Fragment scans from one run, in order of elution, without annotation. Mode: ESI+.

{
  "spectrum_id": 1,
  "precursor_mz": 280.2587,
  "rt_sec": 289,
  "peakList": [[93.0546, 12], [167.0042, 15], [192.0977, 11], [207.0529, 14], [218.1215, 16], [232.8798, 20], [234.9381, 9], [250.2453, 6], [250.2856, 15], [251.0806, 6], [254.9036, 22], [263.1496, 10], [278.2582, 32], [280.2616, 100]]
}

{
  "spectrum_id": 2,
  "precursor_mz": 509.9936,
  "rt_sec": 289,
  "peakList": [[156.0983, 16], [209.1125, 17], [348.0070, 17], [433.2279, 17], [451.4859, 17], [460.1287, 17], [485.3947, 22], [488.9988, 21], [498.4945, 27], [498.9911, 29], [499.3991, 19], [506.8083, 26], [507.5011, 100], [507.9991, 49]]
}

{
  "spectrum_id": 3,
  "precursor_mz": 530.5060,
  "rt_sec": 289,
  "peakList": [[147.1023, 28], [184.1400, 32], [211.0665, 26], [215.1100, 24], [216.1297, 27], [270.1330, 24], [320.1537, 30], [332.2104, 33], [388.3562, 29], [410.9366, 24], [447.2867, 25], [451.3577, 34], [500.3672, 27], [528.3156, 100]]
}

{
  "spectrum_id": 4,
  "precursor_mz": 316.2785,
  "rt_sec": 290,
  "peakList": [[197.1891, 6], [214.2138, 3], [248.2383, 3], [250.2515, 14], [251.2557, 2], [260.2387, 2], [262.2532, 3], [263.2384, 2], [278.2462, 4], [280.2622, 100], [281.2661, 22], [298.2726, 22], [299.2746, 4], [316.2829, 22]]
}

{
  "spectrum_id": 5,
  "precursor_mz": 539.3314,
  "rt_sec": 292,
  "peakList": [[103.0763, 58], [117.0906, 100], [147.0967, 60], [148.0988, 21], [161.1122, 30], [175.0970, 27], [177.1121, 21], [216.1336, 52], [231.1366, 18], [238.1428, 18], [399.2609, 18], [462.2654, 18], [507.5003, 30], [537.7845, 25]]
}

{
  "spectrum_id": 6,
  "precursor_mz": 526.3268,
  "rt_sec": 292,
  "peakList": [[103.0761, 85], [117.0913, 100], [131.1041, 33], [133.0910, 43], [136.0797, 15], [147.0997, 58], [161.1148, 32], [173.1151, 19], [177.1094, 29], [202.1172, 17], [325.2212, 20], [388.7655, 16], [399.2501, 19], [465.2658, 16]]
}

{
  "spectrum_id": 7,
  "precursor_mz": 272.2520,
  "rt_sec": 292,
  "peakList": [[89.0573, 6], [159.0699, 4], [161.1277, 3], [179.8498, 3], [198.2138, 4], [224.2338, 4], [236.2428, 3], [248.9370, 3], [254.2461, 100], [254.2863, 7], [254.9493, 3], [255.2475, 14], [266.9438, 3], [272.2552, 42]]
}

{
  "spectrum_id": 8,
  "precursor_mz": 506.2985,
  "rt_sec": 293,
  "peakList": [[103.0757, 26], [133.0861, 20], [134.0883, 10], [147.0988, 11], [153.0810, 10], [168.1123, 9], [175.1347, 10], [177.1114, 15], [191.1229, 11], [237.1688, 14], [446.8348, 12], [465.2874, 9], [503.2972, 17], [506.3032, 100]]
}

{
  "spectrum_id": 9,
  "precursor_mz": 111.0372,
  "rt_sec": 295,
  "peakList": [[74.9325, 25], [79.0186, 100], [88.0252, 62], [89.0204, 30], [90.0047, 6], [91.9155, 11], [93.9842, 21], [96.0084, 21], [97.0302, 53], [99.0152, 27], [100.0294, 32], [100.0745, 3], [109.0361, 28]]
}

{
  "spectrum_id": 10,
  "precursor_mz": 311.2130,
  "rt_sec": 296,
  "peakList": [[83.0493, 100], [213.9232, 49], [237.8539, 22], [249.1350, 36], [271.9111, 84], [300.0436, 68]]
}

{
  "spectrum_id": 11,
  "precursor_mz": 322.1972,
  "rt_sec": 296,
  "peakList": [[140.0365, 100], [141.0416, 7], [165.1625, 7], [207.0546, 6], [246.0936, 5], [247.9429, 6], [264.8740, 4], [268.1652, 8], [281.8994, 7], [306.2531, 4]]
}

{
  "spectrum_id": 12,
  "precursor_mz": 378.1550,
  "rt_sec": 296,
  "peakList": [[81.0709, 22], [95.0658, 19], [159.0433, 14], [240.2257, 18], [241.1451, 14], [292.8884, 14], [306.0664, 14], [329.8820, 18], [342.8817, 19], [349.8835, 15], [359.8547, 18], [360.1523, 40], [360.3676, 17], [378.1590, 100]]
}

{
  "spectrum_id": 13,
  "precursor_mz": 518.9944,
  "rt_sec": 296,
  "peakList": [[103.0761, 75], [133.0841, 66], [146.0432, 42], [176.0822, 42], [177.1109, 63], [262.1369, 41], [317.8564, 54], [330.9621, 45], [408.8405, 44], [413.9959, 45], [478.9628, 50], [489.3217, 41], [507.4963, 100], [508.0109, 79]]
}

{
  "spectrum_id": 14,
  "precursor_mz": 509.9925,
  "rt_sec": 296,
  "peakList": [[214.1617, 29], [247.9323, 47], [283.9733, 24], [320.9092, 23], [371.2203, 26], [415.4613, 31], [452.9578, 26], [461.8530, 30], [493.2930, 23], [498.5041, 60], [498.9985, 63], [507.5007, 100], [508.0034, 25], [508.3495, 34]]
}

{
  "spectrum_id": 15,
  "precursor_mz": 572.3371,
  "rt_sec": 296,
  "peakList": [[103.0759, 39], [133.0819, 46], [180.9311, 28], [197.0976, 23], [376.3784, 24], [379.1982, 24], [408.3738, 23], [435.5155, 26], [450.7927, 23], [456.8154, 22], [470.7972, 26], [491.3062, 25], [516.4326, 22], [572.3365, 100]]
}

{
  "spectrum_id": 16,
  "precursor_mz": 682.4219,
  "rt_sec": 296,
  "peakList": [[185.0714, 23], [339.1516, 20], [351.1452, 24], [366.1597, 30], [394.2417, 23], [410.0087, 27], [426.8794, 23], [449.1623, 24], [501.1894, 17], [530.3495, 23], [545.3383, 18], [645.3894, 25], [679.9251, 28], [682.4142, 100]]
}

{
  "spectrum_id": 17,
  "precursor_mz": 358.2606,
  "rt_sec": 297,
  "peakList": [[160.0838, 42], [183.1738, 28], [220.9340, 27], [245.8660, 23], [254.2421, 28], [308.8496, 30], [313.0958, 29], [318.9680, 36], [322.2815, 33], [329.8843, 28], [331.2058, 32], [338.8985, 41], [341.2457, 100], [342.2468, 61]]
}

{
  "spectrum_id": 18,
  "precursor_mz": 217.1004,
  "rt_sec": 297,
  "peakList": [[105.0345, 11], [174.9655, 15], [176.1026, 9], [215.1340, 11], [217.1035, 100]]
}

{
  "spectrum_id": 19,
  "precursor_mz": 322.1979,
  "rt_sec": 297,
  "peakList": [[105.0680, 20], [109.1010, 18], [140.0385, 100], [205.0067, 19], [209.0621, 13], [243.0165, 11], [261.1422, 17], [271.8661, 6], [275.0798, 12], [295.1170, 7], [305.8884, 20], [309.9117, 15], [320.1166, 11], [322.2000, 43]]
}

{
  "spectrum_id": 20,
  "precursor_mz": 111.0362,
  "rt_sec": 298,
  "peakList": [[88.0226, 100], [91.0280, 95], [91.8712, 25], [97.0263, 22]]
}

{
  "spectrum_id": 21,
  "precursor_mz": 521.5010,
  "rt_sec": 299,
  "peakList": [[174.0850, 39], [252.9379, 33], [320.9200, 43], [344.9282, 32], [400.8539, 39], [433.9386, 35], [447.4732, 38], [493.0015, 31], [498.6566, 31], [499.0019, 48], [507.5053, 100], [507.6153, 47], [507.9996, 48], [519.3250, 79]]
}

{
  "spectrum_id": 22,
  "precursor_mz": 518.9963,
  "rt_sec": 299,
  "peakList": [[87.0415, 23], [188.0997, 23], [301.8288, 23], [310.7447, 29], [330.9659, 24], [331.1472, 24], [350.8377, 23], [370.8662, 23], [490.7268, 29], [498.4966, 100], [507.4947, 80], [507.5399, 22], [516.5373, 26], [517.3053, 27]]
}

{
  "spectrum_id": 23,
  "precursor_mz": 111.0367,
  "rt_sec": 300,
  "peakList": [[77.9980, 98], [88.0239, 100], [91.0260, 100], [97.0287, 73]]
}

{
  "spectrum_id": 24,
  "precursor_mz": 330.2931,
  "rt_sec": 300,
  "peakList": [[130.0473, 13], [156.0741, 10], [253.2637, 9], [262.2430, 11], [264.2689, 32], [274.2537, 15], [293.2607, 12], [294.2780, 100], [294.9270, 9], [295.2852, 17], [312.2891, 44], [313.2828, 9], [328.1791, 14], [330.2950, 34]]
}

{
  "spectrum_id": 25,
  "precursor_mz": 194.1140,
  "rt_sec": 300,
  "peakList": [[109.9577, 13], [158.9870, 17], [173.0796, 3], [174.9884, 24], [175.0986, 13], [175.9772, 14], [176.9726, 44], [177.9756, 12], [194.1173, 100]]
}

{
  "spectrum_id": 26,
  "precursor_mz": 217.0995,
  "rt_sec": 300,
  "peakList": [[105.0362, 88], [196.0975, 100]]
}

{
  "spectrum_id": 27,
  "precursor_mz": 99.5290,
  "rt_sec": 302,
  "peakList": [[79.0159, 33], [88.0221, 100], [90.9785, 3], [91.0320, 48], [97.0293, 60]]
}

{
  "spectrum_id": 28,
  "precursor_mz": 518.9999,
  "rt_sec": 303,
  "peakList": [[103.0758, 51], [117.0892, 50], [133.0851, 50], [141.0248, 25], [146.0093, 25], [147.0951, 31], [161.1171, 51], [177.1133, 38], [179.1263, 27], [495.2955, 34], [498.2875, 51], [498.3595, 26], [498.5050, 70], [507.4928, 100]]
}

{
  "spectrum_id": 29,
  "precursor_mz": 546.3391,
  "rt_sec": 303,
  "peakList": [[85.0645, 19], [89.0604, 31], [102.0902, 18], [103.0748, 100], [133.0818, 22], [147.1028, 77], [161.1208, 36], [177.1110, 45], [191.1234, 21], [231.1466, 25], [266.1868, 19], [525.9940, 18], [543.3151, 17], [544.2900, 38]]
}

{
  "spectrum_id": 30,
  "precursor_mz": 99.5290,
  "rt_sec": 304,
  "peakList": [[88.0242, 100], [97.0078, 17], [97.0282, 29]]
}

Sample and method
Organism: Homo sapiens
Acquired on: maXis
This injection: clinical group: healthy; method: C18 reverse phase, ESI positive, maXis; extract: ethanol-water 1:1; material: facial skin swab
Title: Shiseido skin samples
